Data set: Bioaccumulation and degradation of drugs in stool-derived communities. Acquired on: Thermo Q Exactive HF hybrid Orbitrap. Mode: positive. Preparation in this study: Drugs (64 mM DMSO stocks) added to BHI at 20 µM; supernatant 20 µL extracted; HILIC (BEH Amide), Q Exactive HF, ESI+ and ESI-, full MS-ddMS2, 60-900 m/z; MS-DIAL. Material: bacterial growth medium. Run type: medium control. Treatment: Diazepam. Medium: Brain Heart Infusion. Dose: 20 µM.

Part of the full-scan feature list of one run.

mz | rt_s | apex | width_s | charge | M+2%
348.1594 | 154 | 4.5e5 | 4 | - | -
244.0928 | 154 | 4.1e5 | 5 | - | -
328.1502 | 154 | 4.0e5 | 3 | - | -
225.0983 | 155 | 3.5e6 | 2 | 1 | -
312.1530 | 155 | 2.9e6 | 2 | - | -
433.2423 | 155 | 2.5e6 | 5 | - | -
371.2289 | 155 | 2.2e6 | 3 | 1 | -
229.1183 | 155 | 2.2e6 | 3 | - | -
316.1367 | 155 | 2.1e6 | 4 | - | -
274.0911 | 155 | 1.9e6 | 2 | - | -
327.1161 | 155 | 1.6e6 | 1 | - | -
277.0898 | 155 | 1.3e6 | 2 | - | -
365.1797 | 155 | 1.1e6 | 3 | - | -
379.1952 | 155 | 1.0e6 | 2 | - | -
553.3344 | 155 | 9.5e5 | 2 | - | -
628.3301 | 155 | 9.3e5 | 3 | - | -
405.2121 | 155 | 9.1e5 | 2 | - | -
326.1823 | 155 | 8.6e5 | 3 | - | -
650.3120 | 155 | 6.3e5 | 2 | - | -
197.0534 | 155 | 5.2e5 | 4 | - | -
353.1801 | 155 | 5.1e5 | 4 | - | -
356.1796 | 155 | 5.0e5 | 4 | - | -
173.1285 | 155 | 3.9e5 | 5 | - | -
546.2588 | 155 | 3.8e5 | 3 | - | -
706.3743 | 155 | 3.5e6 | 2 | 1 | -
354.1644 | 155 | 2.0e6 | 2 | - | -
607.3064 | 155 | 1.7e6 | 2 | 1 | -
378.1270 | 155 | 1.2e6 | 2 | - | -
557.8186 | 155 | 1.2e6 | 2 | 2 | -
359.2291 | 155 | 1.1e6 | 2 | - | -
198.0973 | 155 | 9.0e5 | 3 | - | -
368.1798 | 155 | 8.8e5 | 3 | - | -
510.2330 | 155 | 8.6e5 | 3 | - | -
381.2114 | 155 | 8.5e5 | 2 | - | -
477.2376 | 155 | 8.5e5 | 2 | - | -
281.1132 | 155 | 8.3e5 | 2 | - | -
421.2554 | 155 | 7.5e5 | 2 | - | -
463.2172 | 155 | 7.2e5 | 2 | - | -
402.2345 | 155 | 7.0e5 | 5 | - | -
245.1497 | 155 | 6.6e5 | 5 | - | -
324.1552 | 155 | 6.4e5 | 3 | - | -
275.1005 | 155 | 6.2e5 | 4 | - | -
273.1445 | 155 | 4.9e5 | 3 | - | -
280.1292 | 155 | 4.6e5 | 4 | - | -
212.0917 | 155 | 4.1e5 | 3 | - | -
139.0978 | 155 | 4.1e5 | 3 | - | -
742.3982 | 155 | 4.0e5 | 2 | - | -
208.1808 | 155 | 3.7e5 | 2 | - | -
462.2334 | 155 | 3.5e5 | 2 | - | -
488.2509 | 156 | 4.5e6 | 3 | 1 | -
252.1091 | 156 | 4.4e6 | 4 | - | -
253.1184 | 156 | 4.3e6 | 2 | 1 | -
356.1452 | 156 | 3.8e6 | 2 | 1 | -
346.1974 | 156 | 3.6e6 | 2 | 1 | -
295.1288 | 156 | 2.7e6 | 2 | - | -
690.3434 | 156 | 2.3e6 | 2 | 1 | -
329.1819 | 156 | 2.3e6 | 6 | - | -
310.1759 | 156 | 2.0e6 | 2 | - | -
281.0743 | 156 | 2.0e6 | 2 | - | -
330.1659 | 156 | 1.9e6 | 2 | - | -
148.0968 | 156 | 1.8e6 | 3 | - | -
330.1297 | 156 | 1.5e6 | 2 | - | -
276.1443 | 156 | 1.4e6 | 3 | - | -
472.2043 | 156 | 1.3e6 | 2 | - | -
213.1233 | 156 | 1.3e6 | 5 | - | -
325.1484 | 156 | 1.2e6 | 2 | - | -
291.1549 | 156 | 1.2e6 | 3 | - | -
430.2662 | 156 | 1.1e6 | 2 | - | -
334.1973 | 156 | 1.0e6 | 5 | - | -
479.2977 | 156 | 8.7e5 | 2 | - | -
417.2342 | 156 | 8.7e5 | 6 | - | -
218.1136 | 156 | 8.5e5 | 2 | - | -
561.2856 | 156 | 8.5e5 | 2 | - | -
342.1639 | 156 | 8.0e5 | 3 | - | -
377.1922 | 156 | 7.8e5 | 2 | - | -
111.5895 | 156 | 7.7e5 | 2 | - | -
215.0161 | 156 | 7.0e5 | 2 | - | -
132.0769 | 156 | 6.9e5 | 2 | - | -
174.0873 | 156 | 6.8e5 | 3 | - | -
229.1293 | 156 | 6.5e5 | 2 | - | -
415.2187 | 156 | 6.3e5 | 4 | - | -
422.2137 | 156 | 6.1e5 | 2 | - | -
160.0968 | 156 | 6.0e5 | 3 | - | -
329.2183 | 156 | 6.0e5 | 2 | - | -
401.2389 | 156 | 6.0e5 | 4 | - | -
375.2238 | 156 | 4.9e5 | 5 | - | -
456.2564 | 156 | 4.2e5 | 2 | - | -
472.2768 | 156 | 3.5e5 | 5 | - | -
413.2028 | 156 | 3.5e5 | 2 | - | -
305.1345 | 156 | 3.5e5 | 2 | - | -
367.1956 | 156 | 3.4e5 | 4 | - | -
281.1608 | 156 | 3.4e5 | 2 | - | -
134.0812 | 156 | 4.3e6 | 2 | - | -
207.0798 | 156 | 3.9e6 | 2 | - | -
251.1060 | 156 | 2.8e6 | 2 | - | -
728.3047 | 156 | 2.0e6 | 3 | 1 | -
345.2131 | 156 | 1.9e6 | 5 | 1 | -
190.1073 | 156 | 1.9e6 | 3 | - | -
102.0552 | 156 | 1.4e6 | 2 | - | -
261.1552 | 156 | 1.3e6 | 3 | - | -
395.2027 | 156 | 9.5e5 | 3 | - | -
293.1130 | 156 | 7.3e5 | 2 | - | -
470.3336 | 156 | 7.2e5 | 3 | - | -
365.1924 | 156 | 7.0e5 | 3 | - | -
227.1389 | 156 | 5.8e5 | 4 | - | -
542.2459 | 156 | 5.4e5 | 2 | - | -
677.3983 | 156 | 5.0e5 | 2 | - | -
739.4358 | 156 | 4.9e5 | 2 | - | -
429.2341 | 156 | 4.8e5 | 3 | - | -
316.1264 | 156 | 4.3e5 | 2 | - | -
380.1815 | 156 | 3.7e5 | 3 | - | -
180.0866 | 156 | 3.7e5 | 5 | - | -
431.2500 | 156 | 3.4e5 | 2 | - | -
294.1447 | 156 | 4.8e6 | 2 | 1 | -
129.1023 | 156 | 4.0e6 | 2 | - | -
454.2661 | 156 | 2.6e6 | 2 | 1 | -
664.3276 | 156 | 1.4e6 | 2 | - | -
148.0426 | 156 | 1.3e6 | 2 | - | -
391.1974 | 156 | 1.2e6 | 2 | - | -
776.3457 | 156 | 1.2e6 | 2 | 1 | -
471.1888 | 156 | 1.0e6 | 2 | - | -
337.1608 | 156 | 9.3e5 | 2 | - | -
447.2595 | 156 | 6.8e5 | 2 | - | -
527.3189 | 156 | 6.0e5 | 2 | - | -
184.0717 | 156 | 4.5e5 | 2 | - | -
419.2430 | 156 | 4.5e5 | 2 | - | -
557.3293 | 156 | 4.3e5 | 3 | - | -
378.1687 | 156 | 3.8e5 | 2 | - | -
351.1762 | 157 | 2.6e6 | 4 | 1 | -
304.1865 | 157 | 2.2e6 | 3 | - | -
578.2487 | 157 | 2.1e6 | 2 | 1 | -
302.1710 | 157 | 1.8e6 | 4 | - | -
197.0894 | 157 | 1.7e6 | 2 | - | -
157.0971 | 157 | 9.1e5 | 4 | - | -
471.2560 | 157 | 6.1e5 | 3 | - | -
568.2727 | 157 | 6.0e5 | 2 | - | -
446.2611 | 157 | 5.8e5 | 4 | - | -
240.1341 | 157 | 5.4e5 | 2 | - | -
417.1915 | 157 | 4.3e5 | 2 | - | -
176.1043 | 157 | 4.3e5 | 4 | - | -
284.1606 | 157 | 4.3e5 | 2 | - | -
399.2236 | 157 | 3.9e5 | 2 | - | -
122.0812 | 157 | 3.3e5 | 2 | - | -
283.1270 | 157 | 3.5e6 | 4 | 1 | -
127.0503 | 157 | 3.1e6 | 2 | - | -
603.3135 | 157 | 2.6e6 | 5 | 1 | -
258.1448 | 157 | 2.4e6 | 2 | - | -
387.2713 | 157 | 2.4e6 | 2 | - | -
385.2194 | 157 | 2.3e6 | 2 | - | -
401.2870 | 157 | 2.2e6 | 5 | 1 | -
373.2081 | 157 | 1.2e6 | 6 | - | -
506.2981 | 157 | 1.1e6 | 4 | 1 | -
285.1444 | 157 | 1.1e6 | 4 | - | -
447.2441 | 157 | 9.8e5 | 3 | - | -
594.3240 | 157 | 9.7e5 | 2 | - | -
776.4246 | 157 | 8.7e5 | 2 | 2 | -
112.0997 | 157 | 8.7e5 | 2 | - | -
366.1774 | 157 | 8.4e5 | 2 | - | -
355.1975 | 157 | 8.3e5 | 2 | - | -
409.1821 | 157 | 8.2e5 | 2 | - | -
391.1823 | 157 | 7.9e5 | 1 | - | -
314.1344 | 157 | 7.4e5 | 2 | - | -
435.2453 | 157 | 7.1e5 | 2 | - | -
471.2195 | 157 | 6.1e5 | 2 | - | -
520.2973 | 157 | 5.9e5 | 2 | - | -
298.1374 | 157 | 5.7e5 | 4 | - | -
663.3821 | 157 | 5.4e5 | 2 | - | -
288.1189 | 157 | 5.2e5 | 3 | - | -
272.1243 | 157 | 4.7e5 | 4 | - | -
310.1397 | 157 | 4.6e5 | 5 | - | -
513.3030 | 157 | 4.6e5 | 4 | - | -
821.3857 | 157 | 3.9e5 | 2 | - | -
501.2921 | 157 | 3.9e5 | 2 | - | -
217.0819 | 158 | 5.0e6 | 2 | - | -
169.0971 | 158 | 4.6e6 | 2 | 1 | -
312.1110 | 158 | 2.7e6 | 5 | 1 | -
247.1401 | 158 | 2.5e6 | 2 | - | -
407.2287 | 158 | 1.9e6 | 3 | 1 | -
763.9132 | 158 | 1.4e6 | 4 | 2 | -
336.1587 | 158 | 1.4e6 | 2 | - | -
761.4364 | 158 | 1.2e6 | 3 | 2 | -
477.2191 | 158 | 1.1e6 | 2 | - | -
408.1979 | 158 | 1.0e6 | 5 | - | -
521.2816 | 158 | 1.0e6 | 2 | - | -
152.0706 | 158 | 1.0e6 | 2 | - | -
413.2392 | 158 | 8.8e5 | 4 | - | -
65.2854 | 158 | 8.6e5 | 3 | - | -
256.1292 | 158 | 8.4e5 | 2 | - | -
632.3221 | 158 | 7.6e5 | 2 | - | -
65.2865 | 158 | 6.6e5 | 3 | - | -
231.1703 | 158 | 5.5e5 | 7 | - | -
459.2447 | 158 | 5.3e5 | 3 | - | -
498.2922 | 158 | 4.5e5 | 2 | - | -
435.2715 | 158 | 4.3e5 | 5 | - | -
360.1400 | 158 | 4.0e5 | 2 | - | -
840.4739 | 158 | 3.9e5 | 2 | - | -
367.1704 | 158 | 3.9e5 | 4 | - | -
856.4413 | 158 | 5.0e6 | 2 | 1 | 15
320.1816 | 158 | 4.4e6 | 4 | 1 | -
303.1452 | 158 | 4.3e6 | 2 | - | -
578.2851 | 158 | 2.8e6 | 2 | 1 | -
239.1502 | 158 | 1.0e6 | 3 | - | -
878.4225 | 158 | 9.4e5 | 2 | - | -
329.1456 | 158 | 6.4e5 | 2 | - | -
145.0971 | 158 | 6.3e5 | 3 | - | -
484.3243 | 158 | 6.2e5 | 6 | - | -
600.2668 | 158 | 5.3e5 | 2 | - | -
534.2584 | 158 | 4.7e5 | 2 | - | -
253.1123 | 158 | 4.6e5 | 2 | - | -
352.1510 | 158 | 4.3e5 | 6 | - | -
626.8695 | 158 | 4.2e5 | 3 | - | -
848.9292 | 158 | 4.1e5 | 3 | 2 | -
376.1534 | 158 | 4.1e5 | 4 | - | -
833.9484 | 158 | 3.8e5 | 2 | - | -
213.0870 | 158 | 3.7e5 | 2 | - | -
279.1373 | 159 | 4.7e6 | 2 | - | -
277.0853 | 159 | 3.7e6 | 2 | 1 | -
280.0904 | 159 | 1.1e6 | 2 | - | -
171.0764 | 159 | 1.0e6 | 2 | - | -
265.1218 | 159 | 9.2e5 | 2 | - | -
393.2495 | 159 | 9.1e5 | 2 | - | -
368.2294 | 159 | 8.7e5 | 4 | - | -
341.1821 | 159 | 8.4e5 | 2 | - | -
476.2354 | 159 | 7.9e5 | 2 | - | -
280.1296 | 159 | 6.8e5 | 3 | - | -
289.1871 | 159 | 5.3e5 | 2 | - | -
342.1552 | 159 | 5.3e5 | 2 | - | -
535.2511 | 159 | 4.8e5 | 2 | - | -
228.0978 | 159 | 4.7e5 | 2 | - | -
444.2090 | 159 | 4.4e5 | 2 | - | -
171.1128 | 159 | 4.2e5 | 6 | - | -
288.1666 | 159 | 4.1e5 | 1 | - | -
351.1653 | 159 | 3.8e5 | 4 | - | -
237.0903 | 159 | 4.7e6 | 2 | - | -
276.1554 | 159 | 4.2e6 | 5 | 1 | -
282.1424 | 159 | 1.8e6 | 4 | - | -
504.2461 | 159 | 1.7e6 | 3 | 1 | -
194.1652 | 159 | 1.2e6 | 2 | - | -
259.1289 | 159 | 1.1e6 | 4 | - | -
201.1234 | 159 | 1.1e6 | 5 | - | -
433.1936 | 159 | 1.1e6 | 2 | - | -
74.9268 | 159 | 9.0e5 | 3 | - | -
400.1976 | 159 | 6.5e5 | 1 | - | -
241.0818 | 159 | 5.5e5 | 2 | - | -
340.1982 | 159 | 5.5e5 | 3 | - | -
507.2122 | 159 | 5.0e5 | 1 | - | -
74.9282 | 159 | 4.6e5 | 2 | - | -
114.1028 | 159 | 4.5e5 | 4 | - | -
475.2399 | 159 | 4.4e5 | 2 | - | -
308.1604 | 159 | 4.3e5 | 2 | - | -
168.5850 | 159 | 4.2e5 | 3 | - | -
201.0870 | 159 | 4.1e5 | 1 | - | -
143.1179 | 159 | 3.5e5 | 4 | - | -
239.1026 | 159 | 4.1e6 | 4 | 1 | -
337.6791 | 159 | 2.7e6 | 2 | 2 | -
158.0812 | 159 | 2.1e6 | 2 | - | -
347.1561 | 159 | 2.0e6 | 2 | - | -
118.0653 | 159 | 1.6e6 | 14 | - | -
400.2189 | 159 | 1.3e6 | 6 | - | -
198.0737 | 159 | 1.1e6 | 2 | - | -
447.2274 | 159 | 9.1e5 | 4 | - | -
216.0980 | 159 | 8.5e5 | 2 | - | -
104.5818 | 159 | 7.7e5 | 4 | - | -
445.2289 | 159 | 7.2e5 | 5 | - | -
519.3137 | 159 | 6.5e5 | 2 | - | -
65.0394 | 159 | 6.3e5 | 3 | - | -
466.2065 | 159 | 5.2e5 | 1 | - | -
687.4033 | 159 | 5.0e5 | 2 | - | -
315.1552 | 159 | 4.9e5 | 9 | - | -
65.0405 | 159 | 4.8e5 | 2 | - | -
107.0610 | 159 | 4.6e5 | 2 | - | -
385.0734 | 159 | 4.4e5 | 2 | - | -
251.2230 | 159 | 4.1e5 | 1 | - | -
159.0764 | 159 | 3.4e5 | 2 | - | -
112.0759 | 160 | 2.5e6 | 3 | - | -
528.2656 | 160 | 2.0e6 | 2 | 1 | -
133.0739 | 160 | 2.0e6 | 2 | - | -
436.2163 | 160 | 1.7e6 | 6 | - | -
559.3209 | 160 | 1.5e6 | 2 | - | -
350.1380 | 160 | 1.3e6 | 2 | - | -
254.1864 | 160 | 9.9e5 | 2 | - | -
114.0664 | 160 | 7.9e5 | 3 | - | -
307.1610 | 160 | 7.6e5 | 2 | - | -
147.0764 | 160 | 7.5e5 | 4 | - | -
500.2715 | 160 | 6.5e5 | 4 | - | -
300.1665 | 160 | 6.3e5 | 2 | - | -
177.0885 | 160 | 5.8e5 | 2 | - | -
474.2561 | 160 | 5.7e5 | 13 | - | -
367.2174 | 160 | 5.4e5 | 3 | - | -
350.1744 | 160 | 4.7e5 | 2 | - | -
812.4511 | 160 | 4.5e5 | 2 | - | -
272.1718 | 160 | 3.8e5 | 2 | - | -
421.2291 | 160 | 3.5e5 | 4 | - | -
396.1763 | 160 | 3.5e5 | 3 | - | -
267.1088 | 160 | 4.9e6 | 2 | - | -
331.1976 | 160 | 4.2e6 | 3 | 1 | -
619.3274 | 160 | 2.3e6 | 4 | 1 | -
264.1013 | 160 | 2.0e6 | 2 | - | -
366.1637 | 160 | 1.9e6 | 3 | - | -
458.2607 | 160 | 1.6e6 | 3 | 1 | -
128.0707 | 160 | 1.4e6 | 9 | - | -
475.2524 | 160 | 1.0e6 | 2 | - | -
374.1379 | 160 | 9.7e5 | 3 | - | -
852.4971 | 160 | 9.1e5 | 3 | - | -
403.2187 | 160 | 8.9e5 | 8 | - | -
314.1710 | 160 | 8.7e5 | 5 | - | -
342.2137 | 160 | 8.0e5 | 4 | - | -
433.2294 | 160 | 6.8e5 | 4 | - | -
131.0816 | 160 | 6.2e5 | 2 | - | -
464.2145 | 160 | 6.0e5 | 2 | - | -
255.1451 | 160 | 5.7e5 | 2 | - | -
110.0603 | 160 | 5.7e5 | 3 | - | -
412.2189 | 160 | 5.7e5 | 2 | - | -
773.4303 | 160 | 5.3e5 | 2 | - | -
69.8116 | 160 | 4.4e5 | 2 | - | -
61.7816 | 160 | 3.8e5 | 4 | - | -
444.3180 | 160 | 3.7e5 | 5 | - | -
247.1212 | 160 | 3.5e5 | 3 | - | -
61.7825 | 160 | 3.3e5 | 4 | - | -
359.2653 | 160 | 4.7e6 | 3 | - | -
198.0874 | 160 | 4.5e6 | 2 | - | -
527.2462 | 160 | 3.2e6 | 2 | - | -
279.1010 | 160 | 3.1e6 | 2 | - | -
465.2821 | 160 | 1.9e6 | 3 | 1 | -
91.0523 | 160 | 1.5e6 | 2 | - | -
310.1673 | 160 | 1.2e6 | 5 | 2 | -
488.2717 | 160 | 1.2e6 | 2 | - | -
164.0918 | 160 | 9.3e5 | 4 | - | -
531.2773 | 160 | 9.2e5 | 3 | - | -
266.1864 | 160 | 9.0e5 | 2 | - | -
254.1113 | 160 | 7.8e5 | 2 | - | -
407.2652 | 160 | 7.6e5 | 4 | - | -
575.3047 | 160 | 6.7e5 | 2 | - | -
86.0443 | 160 | 6.4e5 | 2 | - | -
590.3023 | 160 | 5.3e5 | 2 | - | -
249.1337 | 160 | 4.8e5 | 6 | - | -
86.0459 | 160 | 4.5e5 | 2 | - | -
111.0442 | 160 | 4.1e5 | 2 | - | -
498.3401 | 160 | 3.8e5 | 3 | - | -
370.1601 | 160 | 3.5e5 | 4 | - | -
575.2824 | 161 | 4.8e6 | 4 | 1 | -
373.2810 | 161 | 3.6e6 | 4 | 1 | -
281.1132 | 161 | 3.0e6 | 3 | 1 | -
562.2539 | 161 | 2.0e6 | 2 | 1 | -
277.1395 | 161 | 1.9e6 | 5 | - | -
157.0608 | 161 | 1.7e6 | 3 | - | -
401.2031 | 161 | 1.5e6 | 3 | - | -
262.1286 | 161 | 1.5e6 | 4 | - | -
230.1137 | 161 | 1.1e6 | 2 | - | -
333.1405 | 161 | 1.1e6 | 2 | - | -
527.2817 | 161 | 1.0e6 | 3 | - | -
195.1129 | 161 | 1.0e6 | 2 | - | -
325.1490 | 161 | 1.0e6 | 2 | - | -
340.1498 | 161 | 8.8e5 | 3 | - | -
388.2075 | 161 | 6.6e5 | 5 | - | -
275.1238 | 161 | 6.1e5 | 2 | - | -
266.1600 | 161 | 5.4e5 | 2 | - | -
308.1275 | 161 | 5.1e5 | 2 | - | -
317.1819 | 161 | 4.9e6 | 6 | 1 | -
233.1498 | 161 | 2.8e6 | 2 | 1 | -
268.1268 | 161 | 1.6e6 | 3 | - | -
546.2769 | 161 | 1.6e6 | 2 | - | -
388.1350 | 161 | 1.3e6 | 2 | - | -
133.0609 | 161 | 1.1e6 | 2 | - | -
589.3194 | 161 | 9.7e5 | 2 | - | -
499.2876 | 161 | 8.7e5 | 2 | - | -
565.2616 | 161 | 7.3e5 | 5 | - | -
382.2450 | 161 | 7.2e5 | 3 | - | -
88.1124 | 161 | 6.8e5 | 10 | - | -
245.0969 | 161 | 5.9e5 | 4 | - | -
485.2720 | 161 | 5.2e5 | 6 | - | -
857.4249 | 161 | 5.0e5 | 2 | - | -
541.3455 | 161 | 4.4e5 | 2 | - | -
265.0853 | 161 | 4.3e5 | 2 | - | -
615.3353 | 161 | 3.7e5 | 4 | - | -
459.1855 | 161 | 3.4e5 | 2 | - | -
437.2030 | 162 | 4.7e6 | 3 | 1 | -
528.2303 | 162 | 2.5e6 | 2 | 1 | -
423.1978 | 162 | 2.5e6 | 3 | 1 | -
280.2020 | 162 | 1.8e6 | 2 | - | -
271.1290 | 162 | 1.8e6 | 2 | - | -
118.0613 | 162 | 1.3e6 | 2 | - | -
276.1378 | 162 | 1.1e6 | 2 | - | -
491.2831 | 162 | 8.4e5 | 2 | - | -
472.2400 | 162 | 8.0e5 | 9 | - | -
444.2926 | 162 | 6.5e5 | 5 | - | -
212.1031 | 162 | 6.1e5 | 10 | - | -
385.2080 | 162 | 5.3e5 | 3 | - | -
61.5356 | 162 | 5.3e5 | 2 | - | -
563.3035 | 162 | 4.9e5 | 2 | - | -
273.1445 | 162 | 4.7e5 | 2 | - | -
210.0432 | 162 | 4.5e5 | 3 | - | -
458.3089 | 162 | 4.3e5 | 12 | - | -
660.3559 | 162 | 4.3e5 | 3 | - | -
367.1973 | 162 | 4.1e5 | 4 | - | -
369.1756 | 162 | 4.0e5 | 4 | - | -
61.5365 | 162 | 3.9e5 | 2 | - | -
497.2721 | 162 | 4.6e6 | 3 | 1 | -
290.1711 | 162 | 4.2e6 | 2 | 1 | -
83.0608 | 162 | 2.4e6 | 2 | - | -
